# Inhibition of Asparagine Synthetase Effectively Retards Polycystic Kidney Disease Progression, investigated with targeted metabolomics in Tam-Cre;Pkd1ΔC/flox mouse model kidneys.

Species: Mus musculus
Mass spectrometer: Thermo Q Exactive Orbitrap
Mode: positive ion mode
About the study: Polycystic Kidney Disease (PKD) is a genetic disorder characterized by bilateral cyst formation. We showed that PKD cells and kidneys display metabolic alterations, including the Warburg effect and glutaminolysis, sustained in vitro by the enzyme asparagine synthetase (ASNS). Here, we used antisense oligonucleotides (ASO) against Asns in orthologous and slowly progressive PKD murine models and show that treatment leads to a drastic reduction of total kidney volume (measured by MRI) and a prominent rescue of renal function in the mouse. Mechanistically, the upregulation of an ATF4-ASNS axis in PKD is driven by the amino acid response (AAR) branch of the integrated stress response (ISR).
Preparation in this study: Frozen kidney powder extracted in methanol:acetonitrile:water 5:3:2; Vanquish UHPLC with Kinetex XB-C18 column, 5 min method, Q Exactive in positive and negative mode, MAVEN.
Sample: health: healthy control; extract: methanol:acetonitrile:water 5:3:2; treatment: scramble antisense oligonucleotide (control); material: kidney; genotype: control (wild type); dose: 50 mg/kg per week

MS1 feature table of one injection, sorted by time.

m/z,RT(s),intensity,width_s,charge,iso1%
330.337,133,1.2e5,2,-,-
410.348,133,1.1e5,2,-,-
284.168,133,9.6e4,2,-,-
412.342,133,9.6e4,2,-,-
495.340,133,7.9e5,1,2,44
486.827,133,1.0e5,1,-,-
256.227,133,1.0e5,1,-,-
473.327,133,5.1e5,1,2,46
212.201,133,1.9e5,1,-,-
475.805,133,1.6e5,1,2,44
99.014,133,1.4e5,2,-,-
415.763,133,8.2e4,3,-,-
371.327,134,9.2e5,2,1,18
450.358,134,7.9e5,2,1,30
298.347,134,4.0e5,3,1,23
451.314,134,2.4e5,1,-,-
318.315,134,2.4e5,3,1,24
884.595,134,1.2e5,1,1,51
453.792,134,1.2e5,1,-,-
87.092,134,5.9e5,1,-,-
191.143,134,2.2e5,1,-,-
840.568,134,1.6e5,1,-,-
544.406,134,9.8e4,2,-,-
408.332,134,8.0e4,5,-,-
183.080,134,7.8e4,1,-,-
796.542,134,2.2e5,2,1,35
456.353,134,1.4e5,1,-,-
170.096,135,2.2e6,1,1,12
412.327,135,1.5e5,1,-,-
154.990,135,1.0e6,19,1,4
219.095,135,2.5e5,1,-,-
752.516,135,2.5e5,1,1,28
708.489,135,2.1e5,1,1,49
368.300,135,1.4e5,1,-,-
209.154,135,1.1e5,3,-,-
286.310,135,9.1e4,4,-,-
307.248,135,8.9e4,1,-,-
615.455,135,1.7e5,4,2,72
90.008,135,1.0e5,3,-,-
674.505,135,9.2e4,2,-,-
526.293,136,1.6e6,2,1,29
664.463,136,1.9e5,2,1,41
666.434,136,1.4e5,5,1,34
193.122,136,3.9e5,1,-,-
299.258,136,1.9e5,1,-,-
620.437,136,1.5e5,2,1,40
281.247,136,1.1e5,2,-,-
592.406,136,9.5e4,1,-,-
290.610,136,8.8e4,2,-,-
167.070,136,1.4e6,1,1,7
753.563,136,3.0e5,26,-,-
793.559,136,1.8e5,41,-,-
274.184,136,1.7e5,2,-,-
99.014,136,1.5e5,3,-,-
716.523,136,1.3e5,25,-,-
431.756,136,1.1e5,4,-,-
281.295,136,9.6e4,4,-,-
183.988,136,8.0e4,10,-,-
182.009,136,5.1e5,2,-,-
576.411,136,1.8e5,2,1,27
444.368,136,1.5e5,3,-,-
548.379,136,1.4e5,1,-,-
743.542,136,1.0e5,21,-,-
110.071,137,1.4e6,2,1,5
101.071,137,9.5e5,4,-,-
97.076,137,7.8e5,4,-,-
87.092,137,7.6e5,1,-,-
101.035,137,6.9e5,3,-,-
128.118,137,6.4e5,1,-,-
126.103,137,6.1e5,1,-,-
111.092,137,5.9e5,1,-,-
244.227,137,4.5e5,1,1,20
112.087,137,3.6e5,1,-,-
153.113,137,3.5e5,5,-,-
115.050,137,3.2e5,5,-,-
653.406,137,2.1e5,1,2,58
129.066,137,2.0e5,1,-,-
631.393,137,2.0e5,2,2,65
86.079,137,2.0e5,2,-,-
131.082,137,1.4e5,2,-,-
532.384,137,1.1e5,2,-,-
115.087,137,1.1e5,5,-,-
504.353,137,1.0e5,2,-,-
137.082,137,1.0e5,2,-,-
84.056,137,8.5e4,7,-,-
90.055,137,8.2e4,5,-,-
609.380,137,3.1e5,1,2,77
242.284,137,1.8e5,4,-,-
515.366,137,1.2e5,1,-,-
206.096,137,1.2e5,1,-,-
460.327,137,1.1e5,1,-,-
74.096,137,1.3e6,6,-,-
587.366,137,4.4e5,2,2,71
593.442,137,2.0e5,4,2,62
568.369,137,1.7e5,1,2,74
589.844,137,1.4e5,1,-,-
627.419,137,1.3e5,1,-,-
90.008,137,9.1e4,2,-,-
100.510,137,8.9e4,5,-,-
611.857,137,8.7e4,1,-,-
